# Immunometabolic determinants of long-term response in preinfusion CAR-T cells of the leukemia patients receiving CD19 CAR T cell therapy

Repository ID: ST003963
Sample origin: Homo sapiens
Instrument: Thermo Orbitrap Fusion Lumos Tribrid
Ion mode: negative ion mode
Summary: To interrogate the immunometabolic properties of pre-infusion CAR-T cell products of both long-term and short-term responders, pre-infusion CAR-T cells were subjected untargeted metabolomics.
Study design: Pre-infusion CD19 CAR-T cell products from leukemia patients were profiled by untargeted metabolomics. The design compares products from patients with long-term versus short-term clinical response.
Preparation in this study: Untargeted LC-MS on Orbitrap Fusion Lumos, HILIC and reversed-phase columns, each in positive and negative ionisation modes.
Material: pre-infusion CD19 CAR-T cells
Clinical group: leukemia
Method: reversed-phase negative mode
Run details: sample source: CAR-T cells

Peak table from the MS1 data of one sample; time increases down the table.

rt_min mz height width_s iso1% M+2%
12.06 323.885 5.1e4 4 - -
12.06 854.591 5.1e4 11 - -
12.06 126.881 5.0e4 11 - -
12.06 149.937 4.9e4 4 - -
12.06 332.827 4.7e4 4 - -
12.06 460.858 4.5e4 4 - -
12.07 830.592 2.1e5 8 51 24
12.07 747.567 1.7e5 6 - -
12.07 885.551 1.5e5 5 - -
12.07 201.687 1.5e5 11 - -
12.07 568.362 1.3e5 8 28 -
12.07 828.576 1.2e5 7 45 -
12.07 320.887 1.2e5 5 - -
12.07 362.876 1.0e5 10 24 -
12.07 852.576 8.1e4 5 41 -
12.07 766.540 7.1e4 12 - -
12.07 826.561 6.8e4 7 51 -
12.07 201.999 6.2e4 7 - -
12.07 749.580 5.2e4 5 - -
12.07 229.916 4.9e4 11 - -
12.07 480.310 4.6e4 7 - -
12.07 744.556 4.6e4 6 70 -
12.07 508.341 4.5e4 6 - -
12.08 112.999 1.6e5 6 - -
12.08 202.055 1.5e5 6 - -
12.08 230.956 1.4e5 7 - -
12.08 154.974 1.3e5 8 - -
12.08 248.080 9.1e4 8 22 -
12.08 202.120 5.3e4 3 - -
12.08 170.871 4.5e4 10 - -
12.09 187.942 1.3e5 14 - -
12.09 256.955 1.1e5 10 - -
12.09 204.956 4.6e4 9 - -
12.10 748.570 5.9e4 7 - -
12.10 170.833 5.7e4 5 - -
12.11 202.472 8.1e4 7 - -
12.13 206.972 2.2e5 18 - -
12.13 134.866 8.7e4 12 - -
12.13 195.045 4.9e4 18 - -
12.14 132.868 1.2e5 11 - -
12.15 117.929 1.8e5 6 - -
12.15 118.924 5.2e4 12 - -
12.16 121.045 9.1e4 16 - -
12.16 202.074 4.5e4 16 - -
12.17 128.035 1.1e5 15 8 -
12.23 197.964 5.6e4 15 - -
12.23 248.960 4.4e4 14 - -
12.24 115.921 9.3e4 3 - -
12.26 202.052 6.1e4 3 - -
12.27 178.978 9.2e4 19 - -
12.27 111.020 8.1e4 15 - -
12.30 265.851 6.5e4 33 - -
12.31 267.848 4.6e4 18 - -
12.35 243.899 1.5e5 4 - -
12.35 221.842 9.7e4 25 - -
12.35 245.895 6.4e4 3 - -
12.36 128.035 1.1e5 22 - -
12.36 129.020 7.4e4 33 - -
12.36 219.846 1.4e5 25 - -
12.36 259.816 1.0e5 11 - -
12.36 106.041 9.1e4 16 - -
12.37 257.819 3.0e5 11 - -
12.37 255.822 2.9e5 10 - -
12.37 127.870 1.6e5 12 - -
12.37 111.020 9.0e4 8 - -
12.38 202.090 2.2e5 3 - -
12.38 193.816 2.2e5 5 - -
12.38 157.863 2.0e5 7 - -
12.38 181.838 2.0e5 5 - -
12.38 164.837 1.5e5 5 - -
12.38 159.860 1.2e5 8 - -
12.38 201.807 1.2e5 4 - -
12.38 161.850 1.1e5 6 - -
12.38 119.947 8.8e4 5 - -
12.38 180.900 6.0e4 5 - -
12.38 177.845 5.5e4 6 - -
12.38 202.052 4.9e4 14 - -
12.38 203.843 4.8e4 6 - -
12.39 209.834 3.3e5 6 - -
12.39 125.873 2.4e5 5 - -
12.39 179.841 2.3e5 5 - -
12.39 201.804 1.3e5 5 - -
12.39 163.847 1.0e5 6 - -
12.39 183.835 6.3e4 5 - -
12.39 189.870 5.1e4 9 - -
12.39 441.682 4.4e4 3 - -
12.42 215.869 3.0e5 26 - -
12.42 187.861 2.9e5 11 - -
12.42 217.866 2.1e5 25 - -
12.42 189.858 1.8e5 10 - -
12.42 225.927 1.7e5 5 - -
12.42 209.949 1.2e5 5 - -
12.42 159.879 5.6e4 10 - -
12.42 197.891 4.4e4 20 - -
12.43 222.830 3.0e5 4 - -
12.43 224.827 2.8e5 3 - -
12.43 252.916 1.7e5 7 - -
12.43 249.849 1.2e5 3 - -
12.43 232.859 1.0e5 5 - -
12.43 191.947 1.0e5 8 - -
12.43 226.824 8.8e4 4 - -
12.43 122.894 7.6e4 8 - -
12.43 251.846 7.4e4 3 - -
12.43 234.856 6.7e4 5 - -
12.43 208.936 6.0e4 6 - -
12.43 276.868 4.4e4 3 - -
12.44 241.899 3.1e5 3 - -
12.44 245.895 2.3e5 4 - -
12.44 216.877 1.0e5 4 - -
12.44 242.888 6.7e4 6 - -
12.44 186.898 6.6e4 5 - -
12.44 259.878 5.7e4 3 - -
12.44 269.907 4.7e4 4 - -
12.45 207.918 7.9e4 10 - -
12.45 224.909 5.3e4 6 - -
12.45 808.312 4.6e4 20 - -
12.46 273.827 1.6e5 6 - -
12.46 275.824 1.6e5 6 - -
12.46 277.821 4.8e4 7 - -
12.47 180.034 1.8e5 6 7 6
12.47 126.905 1.3e5 10 - -
12.47 283.856 5.4e4 6 - -
12.49 202.058 1.1e5 7 - -
12.50 111.020 9.7e4 4 - -
12.52 126.905 1.4e5 3 - -
12.52 197.964 6.8e4 6 - -
12.52 202.099 6.7e4 9 - -
12.52 202.055 6.6e4 2 - -
12.53 109.041 8.2e4 24 - -
12.55 229.874 5.1e4 14 - -
12.56 145.931 2.9e5 19 - -
12.57 352.854 7.7e4 16 - -
12.57 307.856 7.0e4 18 - -
12.57 227.894 5.5e4 25 - -
12.58 239.903 7.5e4 18 - -
12.58 209.927 5.2e4 16 - -
12.59 225.897 1.7e5 25 - -
12.59 233.931 7.0e4 19 - -
12.59 135.902 5.1e4 23 - -
12.60 135.051 6.6e4 32 - -
12.60 202.055 6.4e4 2 - -
12.62 198.937 1.4e5 18 - -
12.62 420.841 5.5e4 15 - -
12.63 125.036 6.2e4 19 - -
12.65 116.035 6.4e4 38 - -
12.65 201.686 4.4e4 5 - -
12.67 111.020 1.2e5 23 - -
12.67 141.031 7.3e4 17 - -
12.67 137.036 7.1e4 162 - -
12.68 202.476 5.0e4 14 - -
12.68 127.015 7.7e4 42 - -
12.70 151.071 2.7e5 43 - -
12.70 128.035 1.1e5 4 - -
12.70 121.045 9.2e4 25 - -
12.70 117.019 7.9e4 51 - -
12.70 173.926 5.8e4 20 - -
12.71 122.025 9.0e4 31 - -
12.71 144.923 4.7e4 12 - -
12.71 171.911 4.7e4 5 - -
12.71 200.967 4.5e4 7 - -
12.72 112.999 1.8e5 40 - -
12.76 202.058 1.4e5 5 - -
12.80 116.929 3.0e5 4 - -
12.80 122.025 9.9e4 12 - -
12.80 127.015 9.1e4 3 - -
12.80 208.984 6.8e4 9 - -
12.81 117.019 8.2e4 2 - -
12.82 202.090 1.5e5 18 - -
12.84 161.046 1.1e5 167 - -
12.84 121.045 1.0e5 5 - -
12.84 131.035 7.9e4 68 - -
12.90 129.976 4.8e4 4 - -
12.92 127.870 9.0e4 6 - -
12.95 111.020 1.1e5 5 - -
12.95 135.051 9.0e4 13 - -
13.01 202.099 6.5e4 10 - -
13.02 207.836 3.3e5 124 - -
13.04 126.905 1.6e5 2 - -
13.04 202.061 1.3e5 74 - -
13.04 197.903 7.9e4 122 - -
13.04 135.902 6.7e4 13 - -
13.04 137.025 4.5e4 168 - -
13.05 111.020 1.1e5 5 - -
13.05 158.979 9.4e4 122 - -
13.05 127.870 9.3e4 117 - -
13.06 146.966 2.1e5 123 - -
13.06 206.972 8.4e4 122 - -
13.06 209.927 5.5e4 97 - -
13.07 129.976 6.8e4 15 - -
13.08 180.974 8.4e4 123 - -
13.08 126.905 1.5e5 5 - -
13.09 111.020 1.1e5 11 5 -
13.12 178.978 8.8e4 123 - -
13.12 242.943 4.6e4 121 - -
13.14 217.865 2.2e5 122 - -
13.14 227.894 7.7e4 122 - -
13.15 159.860 6.6e4 123 - -
13.15 202.099 6.3e4 9 - -
13.16 202.090 1.6e5 9 - -
13.16 122.025 1.0e5 23 - -
13.16 285.909 5.3e4 122 - -
13.17 420.841 8.0e4 122 - -
13.17 236.929 6.6e4 122 - -
13.18 201.684 4.4e4 18 - -
13.19 371.901 4.7e4 122 - -
13.19 488.828 4.6e4 122 - -
13.20 126.905 1.5e5 5 - -
13.20 157.863 1.0e5 123 - -
13.20 123.947 9.4e4 43 - -
13.20 202.056 9.3e4 12 - -
13.20 219.845 6.9e4 122 - -
13.20 146.961 4.7e4 123 - -
13.20 179.936 4.5e4 122 - -
13.24 352.854 1.2e5 122 - -
13.25 125.873 1.4e5 50 - -
13.25 209.833 1.0e5 124 - -
13.25 252.916 5.0e4 122 - -
13.26 239.903 1.0e5 122 - -
13.26 233.931 9.3e4 122 - -
13.28 215.868 3.3e5 122 - -
13.28 135.902 6.7e4 109 - -
13.29 221.842 4.6e4 122 - -
13.30 111.020 1.1e5 6 - -
13.30 117.019 8.9e4 29 - -
13.30 257.914 4.7e4 122 - -
13.33 126.905 1.4e5 12 - -
13.33 202.058 1.0e5 7 - -
13.34 225.897 2.3e5 122 4 -
13.39 202.049 4.4e4 13 - -
13.40 207.050 4.7e4 163 - -
13.43 117.019 9.2e4 14 - -
13.45 111.020 1.0e5 9 - -
13.46 126.905 1.3e5 18 - -
13.47 135.051 8.3e4 33 - -
13.54 111.020 1.0e5 7 - -
13.59 127.015 9.7e4 60 - -
13.59 117.019 8.5e4 3 - -
13.60 122.025 9.9e4 13 - -
13.65 121.045 1.0e5 58 - -
13.65 111.020 9.9e4 7 - -
13.73 122.025 1.0e5 18 - -
13.76 111.020 1.0e5 7 6 -
13.76 117.019 8.9e4 3 - -
13.78 229.874 5.4e4 122 - -
13.79 128.035 1.1e5 124 - -
13.82 126.905 1.2e5 5 - -
13.83 131.035 8.2e4 42 - -
13.89 202.090 1.6e5 18 - -
13.91 123.947 9.4e4 39 - -
13.92 135.051 8.2e4 68 - -
13.92 121.030 5.7e4 144 - -
13.95 117.019 9.7e4 14 - -
13.98 126.905 1.2e5 8 - -
14.04 112.999 2.2e5 108 - -
14.04 126.905 1.1e5 8 - -
14.04 111.020 1.1e5 19 - -
14.04 127.015 1.0e5 42 - -
14.05 121.045 9.9e4 45 - -
14.06 125.873 1.2e5 58 - -
14.07 202.058 7.5e4 7 - -
14.16 122.025 9.3e4 2 - -
14.18 202.055 4.6e4 6 - -
14.20 126.905 1.2e5 4 - -
14.24 151.071 3.2e5 128 - -
14.24 123.947 9.6e4 42 - -
14.24 117.019 9.4e4 8 - -
14.24 202.058 6.8e4 7 - -
14.25 126.905 1.1e5 6 - -
14.28 131.035 8.6e4 44 - -
14.29 117.019 9.2e4 3 - -
14.31 202.055 6.3e4 6 - -
14.32 111.020 9.7e4 15 - -
14.36 159.066 4.8e4 177 - -
14.44 197.891 4.5e4 106 - -
14.47 126.881 5.5e4 116 - -
14.50 126.905 1.1e5 5 - -
14.50 122.025 1.0e5 18 - -
14.53 375.843 4.6e4 118 - -
14.56 126.905 1.0e5 9 - -
14.57 129.019 7.6e4 126 - -
14.60 111.020 9.8e4 14 - -
14.62 202.052 4.5e4 11 - -
14.66 202.091 1.3e5 13 - -
14.66 136.910 4.9e4 114 - -
14.68 202.061 1.4e5 9 - -
14.68 202.099 5.5e4 4 - -
14.69 121.045 9.5e4 14 - -
14.72 170.871 6.2e4 113 - -
14.75 111.020 9.8e4 6 - -
14.77 117.019 1.0e5 15 - -
14.77 116.035 6.4e4 126 - -
14.79 307.856 1.2e5 118 - -
14.80 162.839 2.2e5 115 - -
14.80 111.020 9.6e4 3 - -
14.80 132.868 5.2e4 120 - -
14.82 202.057 8.3e4 6 - -
14.83 198.937 2.4e5 122 - -
14.84 111.020 9.9e4 4 - -
14.84 117.019 9.5e4 4 - -
14.84 131.035 8.4e4 18 - -
14.84 102.949 7.9e4 121 - -
14.84 145.051 7.4e4 179 - -
14.85 160.842 2.4e5 115 2 -
14.85 164.836 6.7e4 115 - -
14.86 180.900 8.0e4 117 - -
14.86 258.916 6.8e4 116 - -
14.86 394.891 5.6e4 112 - -
14.86 207.918 4.5e4 118 - -
14.87 187.861 1.2e5 114 - -
14.88 326.903 5.7e4 105 - -
14.91 202.090 2.4e5 11 - -
14.92 202.473 5.7e4 2 - -
14.96 202.099 8.1e4 2 - -
